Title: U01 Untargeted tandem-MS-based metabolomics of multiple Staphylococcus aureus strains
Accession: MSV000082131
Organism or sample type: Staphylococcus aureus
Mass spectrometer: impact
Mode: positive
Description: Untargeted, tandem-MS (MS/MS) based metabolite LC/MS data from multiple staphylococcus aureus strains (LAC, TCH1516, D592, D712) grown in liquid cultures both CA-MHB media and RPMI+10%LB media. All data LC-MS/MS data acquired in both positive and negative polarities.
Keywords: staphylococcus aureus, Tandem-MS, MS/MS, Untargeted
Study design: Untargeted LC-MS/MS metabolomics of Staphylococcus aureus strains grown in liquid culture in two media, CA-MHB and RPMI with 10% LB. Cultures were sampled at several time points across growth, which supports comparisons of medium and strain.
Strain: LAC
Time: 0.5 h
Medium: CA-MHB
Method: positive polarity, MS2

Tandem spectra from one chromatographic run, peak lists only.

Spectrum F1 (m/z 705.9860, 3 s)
705.979 / 33
685.998 / 7
646.029 / 9
645.025 / 19
644.014 / 100
603.028 / 6
602.024 / 16
516.846 / 5
499.857 / 5
479.199 / 5
82.943 / 5

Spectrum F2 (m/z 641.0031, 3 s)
610.347 / 20
603.011 / 31
602.032 / 100
582.036 / 34
562.017 / 19
544.007 / 18
455.995 / 23
415.472 / 23
373.910 / 21
331.953 / 19
323.227 / 22
290.026 / 22
158.896 / 18

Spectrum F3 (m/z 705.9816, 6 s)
705.979 / 36
690.032 / 10
685.970 / 6
660.973 / 5
645.006 / 6
644.014 / 100
622.026 / 7
603.034 / 6
602.014 / 15
416.881 / 5

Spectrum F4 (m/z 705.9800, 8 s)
705.982 / 48
686.027 / 5
685.985 / 5
645.017 / 15
644.159 / 8
644.015 / 100
643.942 / 8
622.039 / 11
602.030 / 24
558.076 / 5
542.667 / 5
541.194 / 6
518.864 / 6
493.962 / 5
354.839 / 6
349.112 / 5
140.065 / 7
120.084 / 9

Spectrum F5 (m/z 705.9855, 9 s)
705.984 / 47
685.956 / 4
646.016 / 6
645.015 / 21
644.009 / 100
643.876 / 5
643.140 / 5
622.025 / 6
621.971 / 5
602.021 / 17
581.273 / 5
546.938 / 6
499.872 / 5
432.170 / 6
390.937 / 6
251.127 / 6

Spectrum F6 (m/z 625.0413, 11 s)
623.031 / 29
622.029 / 100
558.016 / 5
540.006 / 12
477.989 / 5

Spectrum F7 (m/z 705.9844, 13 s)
528.254 / 9
527.252 / 32
505.255 / 7
419.125 / 4
417.124 / 10
359.164 / 29
192.080 / 9
191.075 / 100
169.093 / 6

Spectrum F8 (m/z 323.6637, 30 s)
315.202 / 10
245.165 / 10
244.166 / 100
227.137 / 10
226.153 / 18
175.085 / 25
169.097 / 14
157.099 / 16
155.079 / 44
147.110 / 40
141.100 / 11
130.082 / 30
129.100 / 24
127.083 / 37
110.059 / 13
104.052 / 20
102.054 / 25
84.078 / 11

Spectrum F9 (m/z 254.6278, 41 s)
227.113 / 26
209.105 / 5
196.114 / 7
195.111 / 56
194.125 / 7
177.095 / 6
167.117 / 20
156.075 / 7
145.056 / 7
138.065 / 8
136.096 / 8
125.071 / 12
120.077 / 6
111.075 / 6
110.069 / 100
93.042 / 11
86.093 / 8
83.056 / 6

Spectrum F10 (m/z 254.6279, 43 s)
227.112 / 12
205.133 / 8
196.115 / 5
195.112 / 61
171.026 / 5
167.117 / 12
156.076 / 7
143.122 / 6
141.066 / 6
129.100 / 9
125.068 / 10
120.077 / 6
117.062 / 5
112.085 / 6
111.070 / 12
110.069 / 100
84.081 / 5
82.051 / 7

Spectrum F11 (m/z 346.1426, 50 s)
262.124 / 15
202.108 / 11
201.110 / 93
184.114 / 9
184.088 / 10
183.102 / 100
173.110 / 11
156.100 / 34
155.112 / 11
147.109 / 10
138.087 / 32
130.081 / 21
129.095 / 17
118.082 / 12
102.048 / 36
86.093 / 14
84.078 / 9
84.039 / 19

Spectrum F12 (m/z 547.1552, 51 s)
245.272 / 11
245.108 / 30
245.065 / 32
244.998 / 13
227.052 / 15
217.109 / 22
217.081 / 12
217.057 / 12
204.106 / 11
204.078 / 12
203.259 / 18
203.112 / 96
203.087 / 100
202.973 / 19
202.926 / 29
199.080 / 12
199.059 / 13
199.038 / 14

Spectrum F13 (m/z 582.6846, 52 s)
582.677 / 65
351.384 / 14
240.284 / 22
240.253 / 20
240.207 / 14
240.143 / 12
240.077 / 13
239.974 / 23
215.272 / 67
215.209 / 28
215.173 / 26
215.142 / 28
215.076 / 27
214.999 / 57
129.150 / 53
129.090 / 51
129.052 / 45
129.018 / 100

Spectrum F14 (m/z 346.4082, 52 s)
201.244 / 96
201.213 / 46
201.154 / 40
201.134 / 31
201.114 / 34
201.058 / 40
201.022 / 45
200.991 / 81
183.227 / 77
183.152 / 42
183.124 / 36
183.078 / 29
183.038 / 39
182.994 / 100
156.187 / 32
138.174 / 29
138.004 / 33
84.091 / 27

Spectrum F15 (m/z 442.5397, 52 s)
230.249 / 100
230.190 / 43
230.169 / 41
230.120 / 36
230.102 / 34
230.035 / 45
229.970 / 85
213.212 / 33
213.185 / 19
213.136 / 15
213.098 / 10
213.071 / 9
213.035 / 10
213.005 / 12
212.954 / 21
185.043 / 12
133.140 / 12
132.978 / 11

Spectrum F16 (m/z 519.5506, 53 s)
259.236 / 59
259.183 / 31
259.141 / 25
259.084 / 26
259.035 / 24
258.998 / 28
258.938 / 48
242.985 / 28
241.218 / 41
240.988 / 21
240.939 / 28
215.258 / 100
215.185 / 38
215.111 / 31
215.081 / 36
215.010 / 75
197.235 / 28
197.009 / 54

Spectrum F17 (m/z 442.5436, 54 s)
244.270 / 100
244.173 / 38
244.150 / 38
244.100 / 39
244.025 / 87
230.245 / 42
230.203 / 21
230.140 / 20
230.090 / 17
230.059 / 23
230.016 / 44
227.237 / 14
173.056 / 20
147.161 / 37
147.118 / 21
147.096 / 19
147.068 / 17
147.013 / 38

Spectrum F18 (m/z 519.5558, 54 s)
259.248 / 71
259.185 / 36
259.158 / 35
259.112 / 32
259.071 / 31
259.053 / 29
259.007 / 44
258.972 / 63
241.225 / 38
240.994 / 32
215.264 / 100
215.218 / 37
215.177 / 47
215.126 / 37
215.043 / 80
197.247 / 51
197.041 / 59
102.012 / 34

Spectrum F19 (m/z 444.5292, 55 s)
245.289 / 12
244.284 / 100
244.200 / 34
244.168 / 34
244.129 / 31
244.109 / 32
244.007 / 80
227.248 / 14
226.989 / 10
173.169 / 9
173.098 / 9
173.042 / 21
147.167 / 49
147.111 / 19
147.060 / 16
147.003 / 40
130.129 / 13
129.984 / 12

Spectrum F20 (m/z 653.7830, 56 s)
564.723 / 32
564.679 / 34
286.343 / 64
286.283 / 38
286.228 / 41
286.146 / 45
286.109 / 45
286.074 / 38
286.029 / 65
197.108 / 32
197.020 / 34
196.998 / 33
169.171 / 32
169.024 / 44
129.128 / 92
129.111 / 97
129.087 / 93
129.020 / 100

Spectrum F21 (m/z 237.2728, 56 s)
166.206 / 19
166.185 / 16
131.151 / 11
121.091 / 13
121.064 / 12
121.045 / 12
120.999 / 14
120.128 / 61
120.099 / 59
120.087 / 55
120.059 / 79
120.011 / 100
110.142 / 17
103.132 / 19
103.111 / 11
103.073 / 16
103.040 / 21
103.008 / 22

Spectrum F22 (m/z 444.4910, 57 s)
245.195 / 11
245.166 / 8
245.149 / 8
245.103 / 10
244.188 / 100
244.096 / 95
243.970 / 8
227.156 / 14
227.074 / 11
227.029 / 6
173.171 / 32
173.106 / 27
147.111 / 56
147.056 / 52
130.084 / 12
130.028 / 14

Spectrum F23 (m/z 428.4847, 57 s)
245.149 / 11
244.247 / 18
244.145 / 100
244.040 / 16
227.117 / 15
157.142 / 17
147.084 / 68
130.056 / 14

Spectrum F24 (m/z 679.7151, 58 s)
436.383 / 98
436.299 / 60
436.225 / 52
436.118 / 100
408.385 / 47
408.192 / 32
408.129 / 48
323.263 / 44
323.066 / 46
266.219 / 80
266.154 / 42
266.117 / 40
266.059 / 78
244.215 / 67
244.121 / 38
244.065 / 74
110.109 / 37
110.040 / 30

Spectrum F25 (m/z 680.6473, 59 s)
437.245 / 36
436.337 / 36
436.245 / 100
436.149 / 37
408.288 / 29
408.237 / 31
408.147 / 25
323.157 / 28
323.077 / 25
266.206 / 45
266.136 / 52
266.070 / 40
244.202 / 36
244.155 / 44
244.124 / 42
244.081 / 38
110.103 / 28
110.044 / 26

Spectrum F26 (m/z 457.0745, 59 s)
437.249 / 28
436.246 / 91
408.249 / 38
323.158 / 65
266.133 / 56
249.106 / 27
244.137 / 71
231.178 / 23
230.123 / 33
229.163 / 31
229.127 / 67
227.110 / 28
211.112 / 37
183.117 / 100
155.097 / 44
147.081 / 31
118.089 / 29
110.074 / 41

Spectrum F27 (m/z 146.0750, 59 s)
144.084 / 44
143.078 / 34
129.060 / 6
128.052 / 12
127.055 / 11
119.072 / 7
118.067 / 96
117.059 / 100
116.055 / 6
115.057 / 30
92.059 / 10
91.054 / 75
90.046 / 5
89.041 / 12

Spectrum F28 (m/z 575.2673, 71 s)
374.117 / 12
373.146 / 38
373.117 / 45
356.126 / 17
356.096 / 15
328.115 / 11
245.081 / 17
244.099 / 100
243.139 / 11
241.087 / 12
227.091 / 18
225.120 / 11
216.098 / 17
215.137 / 22
198.085 / 15
197.123 / 16
133.058 / 59
129.066 / 13

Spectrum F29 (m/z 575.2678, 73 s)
486.216 / 12
428.212 / 13
374.133 / 12
373.133 / 54
356.108 / 15
328.113 / 11
245.095 / 14
244.091 / 100
241.079 / 10
227.101 / 12
225.122 / 9
217.083 / 8
216.096 / 17
215.137 / 22
198.085 / 11
197.127 / 20
133.059 / 47
129.063 / 9

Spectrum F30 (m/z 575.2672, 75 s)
575.273 / 13
428.211 / 21
374.137 / 12
373.134 / 71
356.108 / 20
328.114 / 14
245.130 / 11
245.096 / 14
244.092 / 100
226.082 / 11
217.132 / 14
216.095 / 18
215.137 / 26
199.072 / 12
198.084 / 12
197.127 / 13
133.059 / 50
129.065 / 11

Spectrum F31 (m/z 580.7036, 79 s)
484.199 / 6
330.200 / 7
264.099 / 7
262.105 / 14
254.114 / 14
245.076 / 18
229.116 / 20
228.097 / 7
217.079 / 12
202.126 / 12
201.122 / 100
199.072 / 12
185.053 / 13
183.148 / 13
156.099 / 12
147.074 / 26
141.101 / 7
130.047 / 16

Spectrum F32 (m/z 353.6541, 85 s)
261.073 / 14
260.179 / 47
245.060 / 38
233.081 / 29
227.053 / 28
217.068 / 21
201.110 / 31
199.057 / 31
188.062 / 29
181.048 / 29
175.077 / 28
147.103 / 68
130.077 / 49
129.092 / 30
127.077 / 100
104.045 / 31
102.046 / 13
84.074 / 25

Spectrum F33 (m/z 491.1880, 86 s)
427.203 / 5
263.051 / 9
246.024 / 8
230.144 / 12
229.140 / 93
199.060 / 6
183.139 / 11
183.038 / 11
182.034 / 100
181.049 / 5
171.066 / 25
164.024 / 9
154.040 / 8
153.056 / 4
101.014 / 6

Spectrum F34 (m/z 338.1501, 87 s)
245.067 / 75
245.036 / 100
227.041 / 81
217.056 / 85
199.067 / 91
199.036 / 100
181.061 / 58
181.027 / 48
157.065 / 19
155.077 / 19
148.057 / 29
148.031 / 28
130.053 / 60
130.023 / 36
102.059 / 42
102.030 / 42
84.044 / 35
84.029 / 40

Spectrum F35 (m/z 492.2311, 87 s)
427.180 / 4
263.045 / 11
246.020 / 9
230.135 / 15
229.133 / 100
199.054 / 5
183.131 / 7
183.029 / 7
182.027 / 67
171.060 / 18
164.018 / 5

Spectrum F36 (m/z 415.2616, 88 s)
316.185 / 27
316.124 / 28
298.172 / 10
244.128 / 18
244.088 / 25
219.133 / 21
219.092 / 9
211.141 / 48
211.108 / 30
197.121 / 19
197.095 / 26
184.148 / 13
183.145 / 71
183.117 / 100
169.128 / 13
169.102 / 18
147.072 / 11
147.052 / 16

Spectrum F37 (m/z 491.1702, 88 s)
427.190 / 6
263.059 / 12
246.030 / 8
230.144 / 14
229.150 / 100
221.057 / 5
199.065 / 6
183.140 / 8
183.051 / 5
183.029 / 5
182.043 / 64
181.048 / 5
171.079 / 21
171.061 / 18
164.034 / 5
164.022 / 5
154.037 / 5

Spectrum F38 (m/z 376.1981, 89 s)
360.164 / 6
279.124 / 19
261.113 / 11
234.122 / 13
233.120 / 100
167.077 / 6
147.039 / 4
137.072 / 5
136.069 / 95
129.093 / 5
121.061 / 6
116.064 / 40

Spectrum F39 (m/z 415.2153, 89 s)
317.181 / 7
316.175 / 47
298.161 / 8
244.120 / 16
227.097 / 6
219.124 / 17
212.140 / 7
211.135 / 52
201.116 / 7
198.121 / 6
197.121 / 34
184.145 / 20
183.141 / 100
183.107 / 7
169.126 / 31
147.069 / 14
143.110 / 5
86.092 / 7

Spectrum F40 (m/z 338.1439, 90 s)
245.074 / 82
227.065 / 83
217.080 / 84
200.072 / 15
199.069 / 100
197.126 / 9
187.104 / 15
181.059 / 63
157.093 / 22
155.087 / 11
148.058 / 29
139.085 / 15
130.047 / 38
129.099 / 12
129.068 / 9
110.070 / 18
102.053 / 34
84.043 / 32

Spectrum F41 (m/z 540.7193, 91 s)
300.121 / 6
286.137 / 8
262.099 / 17
256.091 / 13
245.075 / 13
229.117 / 18
227.064 / 8
217.080 / 11
202.125 / 9
201.122 / 100
199.070 / 8
189.087 / 6
185.053 / 18
183.109 / 6
171.074 / 11
156.100 / 10
147.073 / 23
130.049 / 19

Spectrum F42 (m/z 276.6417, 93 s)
231.111 / 6
227.112 / 15
223.154 / 5
186.090 / 5
185.090 / 7
181.105 / 5
169.131 / 6
167.079 / 11
166.057 / 5
143.111 / 5
139.082 / 5
128.068 / 6
121.080 / 5
120.078 / 15
110.068 / 100
93.044 / 7
86.094 / 5
84.043 / 5

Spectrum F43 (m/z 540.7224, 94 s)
342.164 / 8
332.139 / 9
331.156 / 18
262.100 / 17
245.111 / 13
245.075 / 11
229.114 / 20
217.079 / 17
212.100 / 10
202.122 / 12
201.121 / 100
199.067 / 11
185.053 / 21
171.074 / 8
147.073 / 17
130.045 / 14
102.054 / 10
86.093 / 7

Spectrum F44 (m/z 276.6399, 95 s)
231.114 / 7
227.110 / 9
223.153 / 4
213.084 / 6
186.092 / 4
185.088 / 10
181.106 / 6
178.133 / 6
169.130 / 10
167.079 / 10
156.074 / 4
139.083 / 7
120.079 / 26
111.072 / 4
110.068 / 100
101.068 / 5
86.093 / 8
82.062 / 4

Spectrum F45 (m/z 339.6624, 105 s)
323.114 / 5
322.113 / 19
305.106 / 6
304.104 / 46
294.119 / 10
259.086 / 5
236.087 / 12
235.081 / 100
218.059 / 6
217.071 / 17
190.061 / 22
189.076 / 7
165.074 / 8
147.074 / 6
130.047 / 12
110.070 / 10
102.055 / 5
84.043 / 6

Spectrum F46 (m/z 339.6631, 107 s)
322.112 / 28
305.109 / 8
304.102 / 40
294.116 / 10
244.127 / 4
236.084 / 11
235.082 / 100
227.067 / 5
218.056 / 6
217.070 / 13
207.086 / 5
193.070 / 6
190.060 / 19
189.075 / 6
181.056 / 5
130.047 / 6
110.069 / 7
84.041 / 5

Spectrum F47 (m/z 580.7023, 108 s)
484.180 / 10
343.114 / 11
325.096 / 12
262.108 / 11
256.086 / 23
245.071 / 25
229.126 / 12
228.115 / 12
228.095 / 11
227.123 / 11
227.072 / 20
202.130 / 11
201.123 / 100
199.074 / 17
185.058 / 18
147.076 / 24
130.050 / 25
110.069 / 14

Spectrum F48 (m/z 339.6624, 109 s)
322.111 / 31
304.101 / 28
294.120 / 13
236.083 / 17
235.082 / 100
218.057 / 6
217.072 / 23
207.088 / 11
193.067 / 11
190.065 / 11
189.074 / 10
181.062 / 12
174.067 / 8
165.077 / 9
148.061 / 8
130.048 / 9
129.100 / 7
110.069 / 11

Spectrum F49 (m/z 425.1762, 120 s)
347.120 / 17
346.123 / 68
328.111 / 22
251.136 / 62
245.076 / 54
244.090 / 15
231.095 / 78
227.063 / 35
217.081 / 28
203.101 / 100
199.069 / 13
185.091 / 22
181.060 / 15
168.063 / 22
156.075 / 12
140.067 / 22
134.042 / 39
84.042 / 19

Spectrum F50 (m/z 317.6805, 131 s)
292.162 / 12
256.167 / 11
247.143 / 8
244.126 / 30
227.102 / 27
210.159 / 16
173.127 / 20
147.073 / 19
147.041 / 9
137.075 / 17
136.073 / 93
130.048 / 32
129.100 / 100
119.046 / 25
107.047 / 7
91.052 / 25
84.079 / 13
84.041 / 9

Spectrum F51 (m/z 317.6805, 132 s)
292.161 / 12
275.139 / 9
256.164 / 14
247.141 / 10
244.128 / 56
227.101 / 42
210.157 / 22
181.133 / 8
173.127 / 16
147.073 / 23
147.042 / 9
136.073 / 96
130.048 / 33
129.100 / 100
119.047 / 33
91.051 / 28
84.078 / 29
84.042 / 12

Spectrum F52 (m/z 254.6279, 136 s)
234.121 / 5
233.135 / 5
227.113 / 18
209.095 / 4
181.105 / 6
166.057 / 5
136.084 / 8
111.071 / 9
110.070 / 100
93.042 / 5
86.087 / 4
84.081 / 7
84.042 / 14

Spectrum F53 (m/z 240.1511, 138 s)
235.115 / 15
234.119 / 13
223.152 / 7
206.123 / 5
190.132 / 4
178.132 / 24
166.058 / 13
116.066 / 4
111.065 / 4
110.069 / 100

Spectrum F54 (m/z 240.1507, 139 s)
235.120 / 7
234.123 / 13
190.134 / 6
178.131 / 11
166.060 / 11
110.069 / 100
95.060 / 4

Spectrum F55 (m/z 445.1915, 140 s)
342.182 / 16
316.184 / 26
258.102 / 10
241.080 / 36
229.101 / 16
223.071 / 14
219.133 / 14
211.144 / 27
201.121 / 16
201.106 / 15
183.147 / 77
147.074 / 53
142.084 / 41
130.047 / 100
129.063 / 11
104.052 / 17
102.053 / 60
84.043 / 10

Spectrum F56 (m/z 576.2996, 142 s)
573.312 / 10
500.233 / 16
419.726 / 9
363.176 / 45
315.158 / 20
314.169 / 100
267.127 / 9
266.122 / 46
259.133 / 14
249.096 / 11
235.117 / 41
229.153 / 19
218.121 / 10
217.117 / 91
195.109 / 8
183.148 / 9
155.091 / 20
110.069 / 18

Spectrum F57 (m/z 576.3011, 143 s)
573.310 / 12
500.234 / 15
419.717 / 11
405.720 / 7
391.170 / 7
363.175 / 38
315.168 / 19
314.169 / 100
266.123 / 44
259.133 / 14
249.096 / 12
235.117 / 35
229.153 / 12
218.119 / 10
217.116 / 88
183.147 / 8
155.090 / 15
110.069 / 18

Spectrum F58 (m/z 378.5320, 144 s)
294.117 / 13
279.131 / 12
266.121 / 10
235.142 / 13
234.126 / 16
233.126 / 55
169.083 / 12
159.085 / 11
157.071 / 10
156.101 / 15
155.124 / 15
155.088 / 12
147.109 / 11
141.100 / 12
136.073 / 100
129.100 / 13
116.068 / 19
110.067 / 50

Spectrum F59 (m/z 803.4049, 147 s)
628.295 / 10
577.303 / 17
576.801 / 46
576.300 / 74
573.314 / 9
500.235 / 4
477.193 / 5
468.245 / 9
420.219 / 8
419.718 / 18
405.721 / 5
363.175 / 12
315.172 / 15
314.169 / 100
266.123 / 15
235.119 / 5
217.117 / 21
215.137 / 22

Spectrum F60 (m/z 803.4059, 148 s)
628.297 / 10
577.304 / 17
576.803 / 47
576.300 / 74
573.314 / 9
468.747 / 5
468.243 / 6
420.223 / 6
419.718 / 17
405.724 / 7
363.178 / 14
315.172 / 18
314.170 / 100
266.123 / 13
235.116 / 5
217.117 / 21
215.137 / 25
201.121 / 6

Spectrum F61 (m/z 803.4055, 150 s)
628.296 / 11
577.303 / 19
576.802 / 57
576.301 / 80
573.318 / 9
500.239 / 7
468.246 / 10
420.219 / 10
419.720 / 16
405.722 / 7
372.221 / 5
363.176 / 11
315.173 / 20
314.170 / 100
266.125 / 12
235.118 / 5
217.117 / 25
215.137 / 25

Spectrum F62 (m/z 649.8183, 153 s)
649.817 / 8
647.268 / 7
493.233 / 11
413.156 / 17
388.669 / 10
388.167 / 25
363.176 / 11
349.161 / 7
332.650 / 7
315.172 / 14
314.169 / 100
304.148 / 9
285.099 / 15
235.117 / 12
221.101 / 8
218.119 / 6
217.116 / 61
199.104 / 7

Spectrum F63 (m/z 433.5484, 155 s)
413.162 / 80
388.171 / 81
363.178 / 42
349.161 / 54
332.652 / 47
310.142 / 79
285.101 / 100
278.142 / 41
276.110 / 34
266.123 / 37
235.117 / 66
221.102 / 91
217.117 / 95
207.123 / 49
183.147 / 33
155.091 / 27
110.069 / 91
101.069 / 30

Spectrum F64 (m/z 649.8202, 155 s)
647.262 / 7
573.309 / 8
413.157 / 22
388.669 / 10
388.167 / 28
363.176 / 15
349.162 / 9
332.652 / 8
315.172 / 17
314.170 / 100
302.151 / 7
285.100 / 16
266.123 / 7
235.117 / 14
221.101 / 12
217.116 / 73
215.137 / 7
195.112 / 8

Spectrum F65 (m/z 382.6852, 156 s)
266.124 / 16
264.134 / 17
245.168 / 12
244.164 / 100
226.154 / 15
217.132 / 42
213.085 / 14
196.060 / 36
195.075 / 48
185.091 / 15
181.096 / 11
178.049 / 25
167.081 / 38
147.111 / 29
130.085 / 16
129.101 / 13
120.078 / 14
110.069 / 25

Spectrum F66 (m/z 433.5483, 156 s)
413.158 / 94
388.670 / 32
388.168 / 100
363.176 / 50
349.159 / 51
332.651 / 56
310.140 / 86
296.159 / 30
285.100 / 95
278.140 / 43
266.123 / 47
235.116 / 51
221.101 / 84
217.116 / 92
207.122 / 45
193.107 / 31
110.069 / 86
101.069 / 33

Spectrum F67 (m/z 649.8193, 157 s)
649.817 / 11
647.270 / 7
573.311 / 6
493.237 / 9
459.243 / 7
413.158 / 16
388.666 / 7
388.169 / 16
363.177 / 12
349.163 / 6
332.650 / 7
315.173 / 17
314.169 / 100
302.146 / 9
285.099 / 14
235.116 / 14
221.102 / 8
217.117 / 54

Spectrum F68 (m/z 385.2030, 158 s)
266.123 / 62
264.131 / 29
259.132 / 27
249.097 / 27
245.167 / 28
244.164 / 100
235.116 / 30
217.129 / 59
196.059 / 47
195.075 / 75
178.047 / 27
167.079 / 69
155.090 / 44
147.111 / 46
130.084 / 31
129.099 / 28
120.078 / 27
110.069 / 98

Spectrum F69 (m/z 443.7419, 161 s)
391.171 / 19
364.179 / 10
363.176 / 45
314.170 / 29
276.107 / 10
266.122 / 11
241.079 / 11
236.120 / 11
235.117 / 100
217.116 / 60
213.084 / 14
207.124 / 12
203.135 / 13
195.075 / 15
167.079 / 9
166.060 / 12
110.069 / 15
86.094 / 9

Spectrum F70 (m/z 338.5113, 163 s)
313.189 / 7
266.160 / 11
248.149 / 15
244.164 / 22
231.120 / 10
227.100 / 7
226.156 / 11
217.129 / 19
195.108 / 8
178.129 / 11
147.112 / 16
130.083 / 16
130.066 / 9
129.100 / 29
120.081 / 16
110.069 / 100
84.075 / 11
84.044 / 7

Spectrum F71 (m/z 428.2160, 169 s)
397.164 / 72
391.171 / 18
380.672 / 20
380.170 / 58
363.176 / 45
324.654 / 29
302.143 / 34
269.106 / 100
266.123 / 53
252.078 / 27
241.109 / 22
235.118 / 42
217.117 / 65
207.123 / 26
166.059 / 34
155.091 / 30
110.069 / 78
101.068 / 20

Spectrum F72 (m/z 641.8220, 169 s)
641.821 / 7
631.276 / 6
573.312 / 8
485.239 / 9
397.164 / 22
391.170 / 7
380.671 / 8
380.169 / 19
363.176 / 18
324.655 / 6
315.173 / 16
314.169 / 100
269.105 / 29
266.122 / 10
235.117 / 15
218.119 / 7
217.117 / 67
166.059 / 6

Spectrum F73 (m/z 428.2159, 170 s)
397.164 / 62
391.172 / 15
380.672 / 20
380.170 / 49
363.176 / 40
324.654 / 28
302.146 / 32
269.105 / 100
266.124 / 49
252.079 / 22
235.117 / 36
217.117 / 49
207.122 / 24
199.107 / 15
183.148 / 16
166.060 / 31
155.091 / 25
110.069 / 76

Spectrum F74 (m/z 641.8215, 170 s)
641.819 / 7
631.281 / 6
573.312 / 9
485.240 / 9
428.696 / 7
397.163 / 24
391.170 / 8
380.672 / 9
380.170 / 20
363.177 / 21
324.655 / 7
315.172 / 19
314.169 / 100
269.106 / 29
266.123 / 9
235.117 / 20
217.117 / 65
166.059 / 7
